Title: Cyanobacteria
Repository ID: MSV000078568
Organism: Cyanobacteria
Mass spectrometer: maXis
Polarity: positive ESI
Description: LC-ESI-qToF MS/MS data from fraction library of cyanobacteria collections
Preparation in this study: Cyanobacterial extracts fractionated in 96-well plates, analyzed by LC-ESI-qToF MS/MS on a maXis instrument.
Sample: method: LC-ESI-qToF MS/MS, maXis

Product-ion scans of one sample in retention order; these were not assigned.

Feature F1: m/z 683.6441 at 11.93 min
m/z (Th)|norm. int.
106.953|552
128.959|403
135.100|342
209.038|403
226.221|315
226.949|999
232.974|394
243.942|420
271.978|324
302.143|351
319.139|386
363.917|324
379.913|684
380.911|386
401.926|456
429.282|315
480.313|438
519.468|307
547.322|342
613.329|508
614.335|298
616.131|324
618.131|351
663.462|280
664.440|648
670.959|359
680.719|333
681.386|272
681.435|543

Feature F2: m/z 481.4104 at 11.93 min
m/z (Th)|norm. int.
108.078|260
142.132|189
233.129|290
243.944|403
256.272|275
256.971|229
266.282|234
273.095|189
309.173|183
311.118|194
324.328|214
343.193|219
377.254|224
411.738|199
413.274|183
436.398|189
441.300|999
442.298|555
443.338|183
446.280|178
446.797|270
474.306|224
478.238|260
478.279|189
478.364|204
478.515|214
479.245|367

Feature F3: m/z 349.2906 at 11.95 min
m/z (Th)|norm. int.
90.954|431
142.085|321
161.141|486
180.072|403
252.068|321
258.121|403
283.109|339
347.004|357
347.171|999

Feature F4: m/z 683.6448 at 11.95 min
m/z (Th)|norm. int.
155.064|353
164.919|327
174.107|301
175.950|301
200.976|353
217.086|327
226.948|973
252.880|336
259.145|542
262.110|319
263.126|387
270.975|448
297.276|362
311.311|465
331.264|362
343.211|310
345.242|301
362.916|353
429.098|414
430.921|568
457.838|336
474.359|345
481.230|439
498.911|310
507.126|396
613.337|999
639.553|345
641.546|345
649.412|431
681.389|310
681.469|681
681.562|301

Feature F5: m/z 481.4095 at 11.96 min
m/z (Th)|norm. int.
158.966|192
190.073|178
226.946|246
257.262|205
283.260|256
391.205|164
397.190|242
416.095|164
433.345|160
441.295|999
442.298|506
463.184|169
477.288|201
478.342|169
478.522|228
479.255|164
479.292|342

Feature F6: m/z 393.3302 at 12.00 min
m/z (Th)|norm. int.
158.967|821
171.065|660
199.113|660
199.167|714
226.949|749
233.798|731
256.956|821
325.183|999
327.202|749
345.190|928
346.241|803
350.279|714
350.940|660
369.680|821
390.364|642
391.200|553
391.239|678
391.305|892

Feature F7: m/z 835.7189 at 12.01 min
m/z (Th)|norm. int.
143.033|81
158.964|216
175.030|70
204.105|70
226.952|999
227.000|79
227.957|127
242.919|74
265.971|83
284.265|81
294.938|132
296.142|69
326.228|72
329.239|79
336.174|74
337.855|69
362.925|158
430.917|137
498.894|255
520.540|84
538.349|81
557.429|76
566.173|84
566.893|121
634.884|128
635.883|72
699.150|76
702.855|325
703.868|116
770.859|76
771.481|190
773.491|70
831.749|70
832.487|72
832.720|76
833.511|104

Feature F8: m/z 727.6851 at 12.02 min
m/z (Th)|norm. int.
127.037|488
158.861|404
158.961|297
192.101|351
226.951|595
239.131|465
242.927|336
252.864|313
253.187|320
271.913|336
299.142|358
309.128|320
311.006|282
319.008|328
362.909|282
370.234|305
373.273|305
380.166|282
402.110|282
417.334|343
420.217|366
437.198|404
445.373|358
497.347|282
531.519|358
592.818|336
663.467|313
667.435|313
685.435|999
686.451|473
698.476|458
725.038|351
725.373|389
725.451|557
725.511|709
725.659|290

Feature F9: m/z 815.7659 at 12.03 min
m/z (Th)|norm. int.
44.960|201
150.125|165
158.972|185
221.965|161
226.950|999
242.928|221
243.933|169
249.000|165
265.963|165
268.094|213
270.821|165
281.095|209
287.984|177
310.007|265
311.264|229
311.926|173
322.165|181
339.990|241
351.287|173
362.920|213
362.992|169
381.191|205
394.277|165
439.222|169
447.915|181
514.203|269
515.888|209
542.919|169
550.372|181
563.335|185
583.886|189
634.911|169
646.884|169
652.977|169
811.729|177
813.498|229

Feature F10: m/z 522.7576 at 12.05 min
m/z (Th)|norm. int.
133.106|670
160.886|609
184.983|451
218.927|597
219.060|670
222.077|500
226.953|658
227.155|475
227.200|451
242.285|475
250.880|463
252.889|560
254.064|573
254.284|573
259.914|475
270.308|536
298.350|536
311.303|463
320.854|999
320.936|463
347.162|463
355.246|451
385.174|536
403.315|512
411.266|451
422.515|475
433.443|500
437.146|463
456.309|512
457.845|573
469.921|560
519.068|500
520.364|536
520.811|695
521.182|560
521.227|536

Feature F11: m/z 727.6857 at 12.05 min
m/z (Th)|norm. int.
99.075|277
126.873|250
161.019|212
200.956|261
218.909|239
226.876|244
226.950|559
226.984|266
252.882|483
265.954|217
270.984|228
271.908|234
283.172|212
301.064|321
389.038|315
399.162|217
420.876|228
460.928|212
474.791|266
474.942|212
507.330|321
508.963|223
540.866|212
595.837|261
652.868|228
667.468|282
685.435|999
686.439|543
687.429|315
687.521|244
694.446|315
709.624|223
725.030|239
725.341|217
725.410|304
725.995|239

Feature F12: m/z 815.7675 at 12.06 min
m/z (Th)|norm. int.
135.116|219
150.120|219
150.146|200
158.963|249
190.087|244
216.922|224
226.952|999
227.974|214
243.942|219
268.100|219
269.963|195
270.971|229
307.150|214
343.996|205
350.872|224
354.890|200
408.277|195
430.909|258
434.786|200
445.947|224
467.819|224
468.766|209
473.937|195
515.888|341
516.872|258
595.788|195
596.410|195
614.283|214
643.102|253
676.986|200
678.074|195
800.709|200
812.563|380
812.667|229
813.460|326
813.482|331

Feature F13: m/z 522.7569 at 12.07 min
m/z (Th)|norm. int.
94.067|780
108.088|817
130.157|536
158.026|512
171.137|707
203.102|488
213.070|536
252.868|999
265.966|512
270.315|548
270.977|597
280.969|500
294.308|500
312.334|597
320.861|439
340.359|512
388.863|353
402.364|536
436.709|512
437.212|475
438.191|536
441.268|609
452.953|560
455.303|378
483.273|426
485.279|475
492.300|646
514.440|536
519.135|670
519.393|402
519.810|378
520.224|439
520.601|512

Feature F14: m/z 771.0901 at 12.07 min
m/z (Th)|norm. int.
90.974|94
129.987|106
135.002|103
158.963|493
189.092|92
217.105|108
226.950|999
227.953|103
263.122|96
294.878|99
294.944|160
320.858|125
353.721|94
362.925|256
364.927|113
365.185|94
388.901|118
405.792|118
416.268|108
430.915|728
431.064|106
437.204|99
441.759|92
451.231|103
469.918|127
498.900|468
499.900|96
566.887|677
596.254|94
634.573|113
634.887|364
701.157|96
702.865|216
704.216|115
705.495|110
708.902|101

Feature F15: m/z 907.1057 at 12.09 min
m/z (Th)|norm. int.
121.091|80
130.159|71
158.961|72
226.952|999
226.993|72
227.993|69
242.930|76
261.073|69
279.078|79
294.943|95
319.068|97
325.081|92
352.906|94
362.927|173
402.979|71
430.910|182
437.887|82
469.930|76
490.064|77
498.904|105
547.536|80
566.900|130
588.265|69
623.391|79
634.872|197
635.887|87
696.813|71
702.858|108
770.846|197
771.486|84
773.857|74
775.989|76
836.462|84
838.832|97
903.556|189
904.565|179

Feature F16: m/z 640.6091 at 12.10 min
m/z (Th)|norm. int.
98.032|466
122.091|359
123.096|359
131.165|466
136.087|359
136.107|446
158.961|514
183.107|446
226.949|689
231.092|407
232.980|495
255.237|436
265.960|621
283.257|999
311.300|718
324.891|495
371.157|572
401.938|456
440.944|475
504.926|601
515.900|436
530.526|388
537.581|398
553.296|398
569.307|834
571.339|417
574.868|369
585.493|388
593.609|436
598.495|369
601.416|427
607.364|446
618.348|388
619.398|456
620.602|378
637.407|689

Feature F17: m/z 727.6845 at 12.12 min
m/z (Th)|norm. int.
119.084|777
129.052|278
135.081|259
156.092|315
158.961|284
184.891|333
188.038|419
200.950|302
226.949|610
233.150|308
243.085|241
265.973|308
270.967|259
341.164|247
355.190|296
362.922|278
381.066|351
474.115|370
510.576|265
525.275|284
549.405|308
579.587|253
589.857|302
596.887|278
606.639|308
662.354|271
681.479|722
685.430|999
686.442|487
687.470|413
702.471|271
724.634|253
725.469|290
725.522|364
725.633|290
725.685|265

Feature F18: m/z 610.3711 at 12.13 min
m/z (Th)|norm. int.
129.987|295
131.991|269
136.077|288
150.043|301
189.087|282
200.953|340
221.088|269
222.086|263
226.251|288
226.959|288
265.957|551
266.995|455
267.992|282
282.313|263
283.259|999
284.056|423
344.982|500
355.069|397
355.156|365
356.078|307
357.078|301
359.014|256
373.105|263
404.914|288
416.041|263
418.987|263
431.912|301
470.263|269
473.132|263
489.052|288
530.527|442
531.519|263
543.321|346
566.583|275
574.334|320
608.665|435

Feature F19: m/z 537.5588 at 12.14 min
m/z (Th)|norm. int.
108.076|209
129.987|240
158.965|209
226.963|275
253.089|224
254.279|418
257.268|229
265.962|999
266.967|260
267.986|234
271.102|209
276.079|214
284.288|280
284.328|204
306.325|255
336.922|255
347.126|224
355.926|214
368.975|224
371.165|209
418.753|214
439.263|209
453.166|229
453.781|260
469.919|214
471.800|520
481.252|214
490.520|224
494.529|581
495.526|413
508.544|494
508.587|209
520.593|209
521.152|219
534.596|214
535.328|515

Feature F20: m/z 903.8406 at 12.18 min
m/z (Th)|norm. int.
158.962|83
177.112|88
200.198|74
200.967|83
226.950|999
265.955|105
270.974|78
311.293|83
362.926|184
367.204|76
399.214|90
430.914|76
447.916|79
449.290|85
498.886|73
499.269|74
504.498|81
508.573|76
533.317|86
559.365|73
582.258|85
583.257|100
583.883|81
634.865|110
650.425|85
659.872|85
702.858|96
835.459|112
836.461|127
837.476|169
838.843|154
839.461|144
841.507|76
900.772|79
901.577|73
901.702|81

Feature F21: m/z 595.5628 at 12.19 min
m/z (Th)|norm. int.
158.961|999
172.969|288
226.950|684
227.948|239
254.279|277
257.275|288
274.161|228
282.318|548
296.343|380
304.155|228
308.330|244
323.884|250
325.054|228
349.175|261
356.936|326
361.163|250
362.941|407
375.933|239
430.907|293
456.823|233
457.831|266
458.949|244
462.939|266
463.241|233
463.290|244
506.561|233
509.254|228
523.298|271
525.285|575
529.328|255
534.580|250
538.593|239
553.459|342
570.060|293
592.643|342
593.379|450

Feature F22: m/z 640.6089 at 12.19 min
m/z (Th)|norm. int.
131.065|315
131.163|702
135.005|387
136.112|810
197.977|387
226.955|360
232.980|369
242.918|360
265.972|558
270.975|450
283.267|999
287.153|351
294.944|324
304.187|477
311.298|477
372.362|459
418.923|360
420.893|324
430.907|351
435.941|342
436.955|441
501.428|414
505.240|360
505.929|648
522.310|324
566.875|315
574.413|333
576.974|441
606.879|333
622.604|396
636.711|387
637.420|432
637.530|459
638.365|396
638.608|603
638.688|369

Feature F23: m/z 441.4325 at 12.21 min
m/z (Th)|norm. int.
171.007|295
226.953|737
231.077|295
232.097|434
271.155|303
271.181|442
305.166|319
309.978|319
311.301|467
336.258|360
353.236|295
363.246|360
369.182|311
371.162|450
372.846|442
375.128|385
375.268|336
383.159|286
389.220|327
391.197|295
410.770|475
430.851|360
434.509|352
437.234|540
438.239|999
438.506|770
438.779|336
439.152|238
439.221|311
439.294|647
439.346|197
439.504|622

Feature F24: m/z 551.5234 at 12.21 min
m/z (Th)|norm. int.
123.098|61
131.165|76
170.103|79
188.111|59
226.950|102
232.986|75
243.952|69
249.141|61
256.259|70
265.963|67
272.720|76
284.298|139
287.150|88
296.319|58
299.351|64
311.258|73
338.132|64
347.979|63
415.198|78
419.242|61
465.261|110
479.451|61
481.263|183
482.536|93
504.239|73
508.547|999
509.546|433
510.226|63
510.545|59
521.597|61
528.518|64
534.573|75
548.357|61
548.394|58
549.365|59
549.460|58

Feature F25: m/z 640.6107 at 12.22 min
m/z (Th)|norm. int.
125.127|453
130.160|536
135.007|422
136.111|422
150.126|494
202.080|484
204.099|484
214.138|680
217.112|453
226.951|608
261.096|422
264.270|463
283.261|999
302.302|494
303.133|474
336.929|597
354.332|443
360.109|515
430.954|433
440.870|443
440.958|422
441.325|422
469.931|422
557.452|433
567.299|463
569.448|453
572.367|433
574.144|433
575.341|453
596.401|494
602.672|484
606.894|463
637.396|638
637.436|669
638.545|433
638.672|484

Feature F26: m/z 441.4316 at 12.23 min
m/z (Th)|norm. int.
156.037|370
158.961|259
184.113|363
213.070|281
226.942|274
275.107|274
302.969|318
304.975|296
305.173|311
371.164|525
371.260|311
374.129|303
381.676|281
398.725|296
398.991|474
399.251|422
401.032|318
424.406|333
430.916|259
437.225|266
438.243|710
438.500|696
439.174|318
439.214|333
439.242|599
439.329|562
439.501|999

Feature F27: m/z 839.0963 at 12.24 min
m/z (Th)|norm. int.
131.087|82
150.131|82
158.961|186
202.057|75
203.145|82
226.950|999
231.061|77
243.946|100
265.960|111
273.897|90
294.936|133
295.945|75
307.185|86
362.921|158
380.922|81
430.908|286
431.920|84
441.299|153
452.505|75
456.843|79
566.888|427
583.247|221
584.256|140
634.884|248
635.867|86
636.986|77
702.856|211
702.987|77
748.490|77
770.889|111
771.477|88
772.487|146
835.469|146
836.562|74
837.477|563
837.580|149

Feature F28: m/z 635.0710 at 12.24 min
m/z (Th)|norm. int.
125.102|127
158.963|546
163.112|101
184.896|148
226.951|999
227.955|122
277.087|114
282.947|122
290.243|101
301.213|119
303.146|101
311.296|130
332.909|103
362.926|875
371.164|117
385.952|103
401.935|109
430.914|800
431.918|209
432.069|101
432.911|122
432.954|101
469.926|117
471.104|122
536.280|125
553.448|101
569.302|310
571.081|103
579.433|109
582.416|114
591.560|117
632.455|130
633.298|119
633.351|125
633.399|119
633.447|106

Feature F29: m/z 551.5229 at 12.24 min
m/z (Th)|norm. int.
107.040|71
123.118|100
156.096|75
167.074|105
184.107|84
191.923|73
192.967|78
195.054|71
213.003|80
226.954|84
231.212|87
254.282|82
264.026|70
270.120|96
270.277|71
281.941|87
282.313|202
382.403|80
419.355|75
430.912|82
447.903|112
465.283|100
481.255|210
482.211|73
482.263|80
484.223|75
492.538|96
508.472|98
508.545|999
509.547|284
510.549|87
511.419|95
519.335|73
548.571|77
549.379|89
549.614|82

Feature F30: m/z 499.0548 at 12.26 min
m/z (Th)|norm. int.
136.115|92
146.049|58
158.965|252
166.091|71
175.020|76
192.940|66
196.898|73
224.026|76
226.950|999
227.955|74
228.092|76
229.130|63
254.287|73
294.942|209
297.070|68
362.927|139
364.931|66
375.135|69
383.209|84
425.170|59
430.905|66
430.987|74
435.343|61
455.315|132
456.323|74
457.124|69
463.292|71
463.761|68
471.575|105
476.953|74
496.247|66
496.289|71
496.823|87
497.236|170
497.264|119
497.303|163
